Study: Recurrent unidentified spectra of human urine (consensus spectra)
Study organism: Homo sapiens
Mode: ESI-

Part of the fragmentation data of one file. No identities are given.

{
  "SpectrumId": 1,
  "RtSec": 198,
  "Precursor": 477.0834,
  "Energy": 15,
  "mzs": [206.997, 410.041],
  "intensities": [999, 42]
}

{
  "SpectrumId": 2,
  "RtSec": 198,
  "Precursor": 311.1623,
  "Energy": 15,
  "mzs": [99.009, 112.985, 165.042, 174.956, 202.966, 243.135, 250.013, 265.000, 265.997, 266.931, 267.135, 283.010, 311.161],
  "intensities": [10, 14, 10, 15, 9, 31, 18, 23, 10, 6, 34, 8, 999]
}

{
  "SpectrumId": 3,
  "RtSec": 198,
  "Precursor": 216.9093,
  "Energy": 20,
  "mzs": [96.960, 216.909],
  "intensities": [999, 49]
}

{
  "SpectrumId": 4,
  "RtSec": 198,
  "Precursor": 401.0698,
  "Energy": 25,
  "mzs": [96.959, 124.006, 124.990, 237.948, 281.045, 303.026, 320.776],
  "intensities": [164, 40, 999, 25, 41, 24, 37]
}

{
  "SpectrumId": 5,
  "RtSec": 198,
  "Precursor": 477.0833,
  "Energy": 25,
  "mzs": [206.997, 364.035],
  "intensities": [999, 46]
}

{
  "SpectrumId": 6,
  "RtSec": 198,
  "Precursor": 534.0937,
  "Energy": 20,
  "mzs": [206.997],
  "intensities": [999]
}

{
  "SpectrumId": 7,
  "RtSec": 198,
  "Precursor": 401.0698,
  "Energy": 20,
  "mzs": [96.959, 124.990, 281.044, 303.026, 320.776],
  "intensities": [120, 999, 46, 28, 29]
}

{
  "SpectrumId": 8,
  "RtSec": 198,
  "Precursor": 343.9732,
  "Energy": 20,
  "mzs": [96.959, 124.007, 224.023, 225.007, 225.026, 243.956, 246.005, 246.851, 254.856, 343.973],
  "intensities": [270, 328, 999, 25, 60, 21, 125, 46, 21, 105]
}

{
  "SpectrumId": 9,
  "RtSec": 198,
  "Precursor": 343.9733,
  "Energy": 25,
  "mzs": [96.959, 124.007, 224.023, 225.007, 225.026, 227.994, 245.842, 246.005, 246.851, 254.856],
  "intensities": [394, 999, 997, 32, 61, 29, 24, 143, 64, 30]
}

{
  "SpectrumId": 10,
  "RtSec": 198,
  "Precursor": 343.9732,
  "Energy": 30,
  "mzs": [96.959, 124.007, 224.023, 225.007, 225.026, 227.994, 246.005, 246.851],
  "intensities": [259, 999, 340, 29, 21, 43, 65, 31]
}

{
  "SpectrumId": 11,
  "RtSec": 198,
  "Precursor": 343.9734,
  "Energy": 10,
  "mzs": [96.960, 124.007, 224.023, 225.027, 243.956, 245.842, 246.005, 246.851, 254.856, 343.973],
  "intensities": [89, 10, 325, 19, 11, 7, 45, 9, 11, 999]
}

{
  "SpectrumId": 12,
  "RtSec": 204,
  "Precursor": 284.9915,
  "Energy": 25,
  "mzs": [96.959, 125.046, 165.041, 166.044, 186.856, 248.846],
  "intensities": [999, 24, 890, 43, 98, 30]
}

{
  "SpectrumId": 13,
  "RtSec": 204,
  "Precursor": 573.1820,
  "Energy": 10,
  "mzs": [206.997, 290.088, 573.180],
  "intensities": [13, 6, 999]
}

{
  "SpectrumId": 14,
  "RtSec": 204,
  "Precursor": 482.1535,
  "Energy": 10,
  "mzs": [217.072, 261.062, 414.073, 482.152],
  "intensities": [9, 36, 7, 999]
}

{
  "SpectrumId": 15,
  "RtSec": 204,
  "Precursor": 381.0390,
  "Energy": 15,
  "mzs": [188.986, 363.027, 381.038],
  "intensities": [6, 50, 999]
}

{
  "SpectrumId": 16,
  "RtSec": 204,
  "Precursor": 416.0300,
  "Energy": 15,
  "mzs": [227.997, 336.970, 416.028],
  "intensities": [999, 31, 80]
}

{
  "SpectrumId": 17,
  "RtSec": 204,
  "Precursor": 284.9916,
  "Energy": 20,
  "mzs": [96.959, 125.046, 165.041, 166.044, 186.856, 248.847, 284.989],
  "intensities": [999, 25, 837, 40, 94, 47, 32]
}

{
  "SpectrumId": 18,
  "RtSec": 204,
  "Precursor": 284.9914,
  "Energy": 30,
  "mzs": [96.959, 125.046, 165.041, 166.045, 168.889, 186.855],
  "intensities": [999, 30, 925, 46, 24, 97]
}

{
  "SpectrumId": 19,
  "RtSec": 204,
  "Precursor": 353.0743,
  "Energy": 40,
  "mzs": [165.042],
  "intensities": [999]
}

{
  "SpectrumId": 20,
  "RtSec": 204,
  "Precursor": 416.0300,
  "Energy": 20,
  "mzs": [227.997, 336.970],
  "intensities": [999, 53]
}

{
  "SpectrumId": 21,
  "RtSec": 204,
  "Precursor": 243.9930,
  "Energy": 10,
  "mzs": [162.020, 164.035, 243.992],
  "intensities": [8, 54, 999]
}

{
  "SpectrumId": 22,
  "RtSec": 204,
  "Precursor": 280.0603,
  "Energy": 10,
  "mzs": [200.923, 280.059],
  "intensities": [6, 999]
}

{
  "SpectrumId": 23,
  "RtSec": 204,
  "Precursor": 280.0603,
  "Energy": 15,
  "mzs": [145.062, 200.923, 208.038, 280.059],
  "intensities": [8, 15, 13, 999]
}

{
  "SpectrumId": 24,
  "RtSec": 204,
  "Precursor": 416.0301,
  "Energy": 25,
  "mzs": [227.997, 336.970],
  "intensities": [999, 50]
}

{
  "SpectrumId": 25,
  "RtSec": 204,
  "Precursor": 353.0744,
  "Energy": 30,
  "mzs": [165.042],
  "intensities": [999]
}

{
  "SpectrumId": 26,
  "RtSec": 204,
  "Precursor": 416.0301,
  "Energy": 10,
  "mzs": [188.986, 227.997, 416.028],
  "intensities": [24, 999, 593]
}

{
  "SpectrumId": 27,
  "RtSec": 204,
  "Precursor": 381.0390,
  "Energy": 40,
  "mzs": [79.957, 102.947, 120.958, 123.045, 133.029, 165.042, 173.022, 187.007, 208.989, 212.986, 239.080, 252.979, 257.091, 278.011, 283.070, 301.081, 319.037, 363.027, 381.038],
  "intensities": [33, 312, 31, 29, 107, 51, 63, 150, 131, 999, 43, 40, 29, 22, 370, 260, 82, 73, 48]
}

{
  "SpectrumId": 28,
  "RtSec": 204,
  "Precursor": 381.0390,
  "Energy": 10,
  "mzs": [363.027, 381.038],
  "intensities": [8, 999]
}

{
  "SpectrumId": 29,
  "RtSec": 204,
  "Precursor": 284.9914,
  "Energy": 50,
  "mzs": [96.959, 122.035, 140.046, 150.018, 165.041, 166.045, 168.889, 186.855],
  "intensities": [999, 169, 35, 100, 647, 32, 27, 75]
}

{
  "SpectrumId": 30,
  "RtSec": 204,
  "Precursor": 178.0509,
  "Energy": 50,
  "mzs": [57.975, 59.013, 59.971, 71.013, 78.958, 79.957, 80.964, 96.960, 96.988, 97.931, 98.955, 99.925, 103.920, 113.925, 114.936, 114.951, 115.951, 116.939, 120.896, 122.035, 131.938, 132.045, 161.885, 164.033],
  "intensities": [999, 67, 40, 37, 43, 75, 47, 149, 27, 179, 37, 22, 46, 41, 107, 37, 36, 64, 33, 23, 43, 62, 26, 33]
}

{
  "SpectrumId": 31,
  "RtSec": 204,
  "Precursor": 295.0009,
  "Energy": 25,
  "mzs": [145.062, 165.042, 227.997, 248.994],
  "intensities": [88, 999, 22, 60]
}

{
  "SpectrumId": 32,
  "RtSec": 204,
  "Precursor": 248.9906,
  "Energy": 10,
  "mzs": [79.957, 185.999, 188.986, 248.990],
  "intensities": [66, 999, 45, 722]
}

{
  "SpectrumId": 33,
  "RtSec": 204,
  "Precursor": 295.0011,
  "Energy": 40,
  "mzs": [122.036, 127.051, 145.062, 150.018, 165.042, 220.999],
  "intensities": [63, 29, 49, 45, 999, 47]
}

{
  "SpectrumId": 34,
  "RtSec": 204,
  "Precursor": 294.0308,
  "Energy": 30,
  "mzs": [72.009, 124.007, 127.966, 129.055, 146.961, 147.045, 155.962, 164.072, 165.042, 173.972, 202.975, 250.076, 294.030],
  "intensities": [71, 21, 538, 46, 30, 368, 24, 865, 195, 999, 28, 60, 126]
}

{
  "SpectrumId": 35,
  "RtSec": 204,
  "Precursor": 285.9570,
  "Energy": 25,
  "mzs": [79.957, 100.040, 125.047, 148.040, 206.049, 227.997, 250.039],
  "intensities": [23, 21, 34, 77, 24, 999, 32]
}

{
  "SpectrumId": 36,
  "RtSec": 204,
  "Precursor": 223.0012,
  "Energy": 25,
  "mzs": [165.042],
  "intensities": [999]
}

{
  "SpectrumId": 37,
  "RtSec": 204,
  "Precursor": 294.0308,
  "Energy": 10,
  "mzs": [165.042, 173.972, 250.076, 294.030],
  "intensities": [18, 11, 13, 999]
}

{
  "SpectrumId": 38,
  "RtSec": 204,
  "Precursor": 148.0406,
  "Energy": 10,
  "mzs": [120.046, 148.040],
  "intensities": [11, 999]
}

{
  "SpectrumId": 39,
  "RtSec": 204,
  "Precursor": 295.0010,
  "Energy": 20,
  "mzs": [145.062, 165.042, 248.994, 295.000],
  "intensities": [79, 999, 74, 31]
}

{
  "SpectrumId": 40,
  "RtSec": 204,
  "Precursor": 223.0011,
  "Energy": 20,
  "mzs": [165.042],
  "intensities": [999]
}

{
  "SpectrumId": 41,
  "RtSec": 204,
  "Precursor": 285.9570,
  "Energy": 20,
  "mzs": [125.047, 227.997, 250.039, 267.960],
  "intensities": [23, 999, 34, 22]
}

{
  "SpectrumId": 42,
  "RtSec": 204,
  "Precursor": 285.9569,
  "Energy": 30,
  "mzs": [79.957, 80.965, 100.040, 124.007, 125.047, 146.025, 148.040, 206.048, 222.009, 227.997, 250.039],
  "intensities": [82, 38, 21, 27, 47, 24, 297, 34, 27, 999, 25]
}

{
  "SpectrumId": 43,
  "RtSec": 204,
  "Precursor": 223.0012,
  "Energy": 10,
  "mzs": [129.019, 165.042, 177.040, 223.001],
  "intensities": [24, 999, 44, 224]
}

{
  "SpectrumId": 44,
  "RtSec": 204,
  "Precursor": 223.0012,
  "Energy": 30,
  "mzs": [96.960, 122.036, 125.024, 150.018, 165.042],
  "intensities": [29, 26, 25, 21, 999]
}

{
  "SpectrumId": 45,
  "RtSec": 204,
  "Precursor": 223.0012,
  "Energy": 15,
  "mzs": [165.042, 177.040],
  "intensities": [999, 20]
}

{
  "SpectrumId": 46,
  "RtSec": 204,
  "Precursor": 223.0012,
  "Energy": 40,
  "mzs": [79.957, 96.960, 122.036, 125.024, 140.046, 150.018, 165.042, 169.009],
  "intensities": [25, 29, 215, 20, 43, 126, 999, 31]
}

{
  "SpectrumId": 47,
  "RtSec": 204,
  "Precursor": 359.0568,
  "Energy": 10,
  "mzs": [230.013, 279.099, 313.966, 342.029, 359.056],
  "intensities": [10, 9, 20, 8, 999]
}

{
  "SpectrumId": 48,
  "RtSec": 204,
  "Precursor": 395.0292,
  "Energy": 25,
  "mzs": [165.042, 206.997],
  "intensities": [999, 192]
}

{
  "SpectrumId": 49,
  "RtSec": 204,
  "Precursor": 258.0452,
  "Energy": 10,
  "mzs": [145.062, 146.065, 188.986, 189.990, 219.846, 221.842, 240.051, 240.944, 245.989, 258.044],
  "intensities": [12, 9, 8, 36, 9, 29, 7, 9, 6, 999]
}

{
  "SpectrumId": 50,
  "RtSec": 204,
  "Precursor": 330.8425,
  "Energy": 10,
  "mzs": [96.960, 232.874, 240.875, 312.841, 330.842],
  "intensities": [9, 9, 14, 9, 999]
}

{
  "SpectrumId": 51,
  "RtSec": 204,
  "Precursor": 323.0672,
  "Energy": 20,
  "mzs": [96.959, 124.991, 232.874, 242.850, 250.885, 304.804],
  "intensities": [53, 999, 157, 27, 30, 26]
}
